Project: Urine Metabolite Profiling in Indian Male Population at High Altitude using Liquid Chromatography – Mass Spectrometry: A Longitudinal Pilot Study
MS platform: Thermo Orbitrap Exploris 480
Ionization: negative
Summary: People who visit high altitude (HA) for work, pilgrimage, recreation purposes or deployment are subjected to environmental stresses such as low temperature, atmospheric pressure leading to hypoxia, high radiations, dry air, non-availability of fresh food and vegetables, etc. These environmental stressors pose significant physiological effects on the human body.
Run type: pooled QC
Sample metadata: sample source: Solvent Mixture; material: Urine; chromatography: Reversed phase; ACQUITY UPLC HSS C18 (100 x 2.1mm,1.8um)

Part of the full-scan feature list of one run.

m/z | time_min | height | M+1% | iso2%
343.1385 | 6.34 | 8.3e6 | 21 | -
335.1337 | 6.34 | 8.1e6 | - | -
256.1181 | 6.34 | 6.6e6 | - | -
397.1124 | 6.34 | 6.5e6 | 25 | -
408.1319 | 6.34 | 6.2e6 | - | -
283.1177 | 6.34 | 5.9e6 | - | -
328.0850 | 6.34 | 5.3e6 | - | -
335.1700 | 6.34 | 4.2e6 | - | -
364.1316 | 6.34 | 4.0e6 | - | -
441.1572 | 6.34 | 3.3e6 | - | -
463.1805 | 6.34 | 2.7e6 | - | -
282.1336 | 6.34 | 2.4e6 | - | -
609.1839 | 6.34 | 2.2e6 | - | -
370.0587 | 6.34 | 2.2e6 | - | -
596.1439 | 6.34 | 2.2e6 | - | -
376.1419 | 6.34 | 2.1e6 | - | -
263.0950 | 6.34 | 1.9e6 | - | -
615.2093 | 6.34 | 1.6e6 | - | -
264.0867 | 6.36 | 1.4e7 | 16 | -
547.1472 | 6.36 | 1.1e7 | - | -
246.0764 | 6.36 | 9.0e6 | - | -
209.0812 | 6.36 | 5.8e6 | - | -
164.0711 | 6.36 | 3.8e6 | - | -
451.2168 | 6.36 | 3.1e6 | - | -
308.1163 | 6.36 | 2.4e6 | - | -
624.2276 | 6.36 | 2.4e6 | - | -
298.0017 | 6.36 | 2.1e6 | - | -
805.3472 | 6.36 | 2.0e6 | - | -
261.1334 | 6.37 | 1.0e7 | 16 | -
403.1957 | 6.37 | 8.0e6 | 22 | -
285.1333 | 6.37 | 7.5e6 | 18 | -
719.2744 | 6.37 | 4.8e6 | - | -
304.1214 | 6.37 | 3.8e6 | - | -
313.0918 | 6.37 | 3.3e6 | - | -
721.2905 | 6.37 | 2.9e6 | - | -
557.1316 | 6.37 | 2.7e6 | - | -
355.1385 | 6.37 | 2.6e6 | - | -
148.0763 | 6.37 | 2.6e6 | - | -
443.1178 | 6.37 | 2.5e6 | - | -
423.1856 | 6.37 | 1.9e6 | - | -
